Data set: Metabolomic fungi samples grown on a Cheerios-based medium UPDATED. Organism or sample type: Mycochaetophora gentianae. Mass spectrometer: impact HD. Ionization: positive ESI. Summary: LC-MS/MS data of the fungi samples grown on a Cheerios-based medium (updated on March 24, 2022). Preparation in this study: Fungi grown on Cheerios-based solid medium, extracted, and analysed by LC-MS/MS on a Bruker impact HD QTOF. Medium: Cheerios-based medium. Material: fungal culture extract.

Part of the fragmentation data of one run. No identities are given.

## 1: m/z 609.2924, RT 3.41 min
[(159.0995,235) (245.0446,620) (259.1078,223) (423.2036,208) (467.1934,999) (468.1968,262) (510.2470,409) (540.2209,355) (541.2253,302) (609.2933,385)]

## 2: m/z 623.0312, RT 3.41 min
[(245.0428,154) (393.9706,138) (413.9759,122) (455.9875,125) (475.9929,177) (477.9896,309) (540.0076,723) (541.0098,97) (558.0170,218) (623.0327,999)]

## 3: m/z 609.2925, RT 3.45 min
[(159.1003,190) (245.0443,999) (366.1805,283) (367.2388,840) (368.2426,258) (467.1913,878) (510.2496,333) (540.2189,197) (541.2280,225) (609.2917,309)]

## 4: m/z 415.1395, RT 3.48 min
[(97.0641,48) (111.0433,41) (123.0422,60) (165.0543,999) (166.0574,116) (183.0589,45) (209.0743,67) (245.0457,144) (283.1166,47) (287.1418,49)]

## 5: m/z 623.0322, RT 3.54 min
[(269.0434,205) (393.9717,90) (413.9768,110) (415.9710,97) (455.9886,161) (475.9934,124) (477.9864,285) (540.0046,766) (558.0161,225) (623.0319,999)]

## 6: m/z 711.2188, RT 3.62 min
[(571.1476,206) (631.1719,849) (632.1763,324) (634.1722,169) (661.1808,426) (662.1838,146) (663.1975,999) (664.2005,450) (693.2083,675) (694.2119,288)]

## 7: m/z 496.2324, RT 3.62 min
[(187.0391,171) (205.0492,189) (206.0803,999) (207.0848,146) (245.0441,103) (321.1137,188) (410.1591,389) (411.1612,94) (428.1715,792) (429.1765,243)]

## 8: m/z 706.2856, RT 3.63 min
[(205.0855,209) (223.0974,203) (245.0430,282) (413.1836,266) (458.1578,206) (476.1729,999) (477.1730,433) (631.1716,346) (663.2012,471) (693.2082,418)]

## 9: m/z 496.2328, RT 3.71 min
[(187.0380,163) (205.0491,170) (206.0815,999) (207.0837,132) (321.1101,134) (351.1660,84) (410.1593,323) (411.1650,120) (428.1714,729) (429.1740,185)]

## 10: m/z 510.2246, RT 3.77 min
[(202.0493,999) (218.0807,866) (220.0603,241) (336.1238,222) (362.1024,227) (364.1164,189) (382.1289,626) (383.1317,172) (390.0974,136) (408.1085,358)]

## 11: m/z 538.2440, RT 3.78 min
[(187.0390,438) (205.0494,865) (246.0763,447) (321.1129,564) (349.1082,573) (350.1098,155) (367.1174,958) (368.1180,199) (470.1823,999) (471.1869,322)]

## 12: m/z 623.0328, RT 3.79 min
[(331.0927,165) (331.9534,125) (393.9713,158) (455.9874,175) (475.9930,219) (477.9896,397) (540.0062,825) (541.0084,141) (558.0154,289) (623.0323,999)]

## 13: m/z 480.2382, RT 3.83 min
[(190.0861,318) (293.0812,143) (321.1137,132) (338.1390,999) (339.1429,203) (348.1592,212) (363.1824,385) (394.1639,230) (412.1759,621) (413.1777,175)]

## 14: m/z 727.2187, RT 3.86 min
[(205.0488,321) (401.0446,449) (611.1347,999) (612.1382,323) (613.1323,606) (623.1345,925) (625.1324,539) (641.1453,513) (643.1461,365) (659.1564,354)]

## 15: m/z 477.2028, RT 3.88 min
[(187.0387,116) (190.0856,126) (205.0492,169) (313.1307,98) (321.1118,192) (338.1390,347) (394.1656,249) (411.1695,63) (412.1757,999) (413.1796,108)]

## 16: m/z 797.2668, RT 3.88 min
[(350.1134,570) (351.1155,122) (509.2038,126) (638.1771,999) (639.1815,388) (666.1733,463) (667.1757,231) (705.2213,106) (765.2449,160) (797.2684,496)]

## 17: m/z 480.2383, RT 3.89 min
[(187.0386,159) (190.0861,130) (205.0492,174) (313.1304,94) (321.1121,188) (338.1387,384) (339.1418,97) (394.1652,251) (412.1759,999) (413.1795,302)]

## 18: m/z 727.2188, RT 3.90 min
[(205.0494,305) (401.0455,399) (611.1348,999) (612.1391,350) (613.1329,603) (623.1356,896) (624.1381,326) (625.1328,625) (641.1464,506) (643.1453,324)]

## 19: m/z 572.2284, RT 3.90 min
[(205.0490,81) (282.0759,268) (321.1111,86) (412.1189,77) (440.1487,87) (468.1446,285) (469.1476,94) (486.1550,999) (487.1582,311) (504.1664,201)]

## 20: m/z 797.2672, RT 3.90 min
[(350.1106,225) (433.1502,93) (502.2188,143) (546.1233,133) (606.1364,448) (607.1312,88) (638.1687,999) (639.1753,380) (666.1697,284) (797.2697,288)]

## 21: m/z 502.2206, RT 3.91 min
[(190.0863,112) (348.1213,117) (360.1214,999) (361.1246,231) (388.1532,138) (389.1583,84) (403.1753,111) (404.1829,114) (433.1494,260) (434.1553,138)]

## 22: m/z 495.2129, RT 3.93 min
[(162.0546,999) (163.0576,117) (187.0387,129) (205.0506,65) (293.1177,22) (305.1174,20) (321.1125,111) (322.1160,24) (349.1071,62) (367.1187,34)]

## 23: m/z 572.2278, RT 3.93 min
[(187.0385,70) (205.0490,100) (282.0763,286) (321.1120,96) (440.1496,86) (468.1447,307) (469.1474,82) (486.1552,999) (487.1585,300) (504.1656,191)]

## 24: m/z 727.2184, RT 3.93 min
[(205.0491,326) (401.0454,455) (611.1349,999) (612.1381,381) (613.1332,650) (623.1357,919) (625.1340,642) (641.1465,528) (643.1445,351) (659.1566,342)]

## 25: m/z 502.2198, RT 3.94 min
[(190.0855,141) (348.1196,140) (360.1208,999) (361.1236,209) (388.1512,101) (389.1585,85) (403.1762,126) (404.1827,137) (433.1489,220) (434.1540,143)]

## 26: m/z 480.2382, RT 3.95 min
[(187.0385,183) (190.0860,171) (205.0491,232) (313.1307,118) (321.1124,234) (338.1389,403) (339.1425,110) (394.1657,279) (412.1762,999) (413.1794,305)]

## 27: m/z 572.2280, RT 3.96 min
[(187.0390,62) (205.0495,84) (282.0767,278) (321.1122,74) (440.1503,88) (468.1449,294) (469.1481,86) (486.1552,999) (487.1582,300) (504.1660,198)]

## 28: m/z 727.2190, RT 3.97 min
[(205.0490,319) (401.0455,481) (611.1357,999) (612.1395,338) (613.1324,619) (623.1349,895) (625.1332,594) (641.1455,533) (643.1437,391) (659.1570,332)]

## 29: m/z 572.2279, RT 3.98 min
[(187.0386,73) (205.0489,99) (282.0761,274) (321.1117,81) (440.1496,96) (468.1448,291) (469.1469,85) (486.1550,999) (487.1587,310) (504.1666,185)]

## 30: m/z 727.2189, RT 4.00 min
[(205.0484,314) (401.0455,420) (611.1348,999) (612.1388,305) (613.1332,540) (623.1362,856) (624.1380,310) (625.1335,619) (641.1471,569) (643.1455,322)]
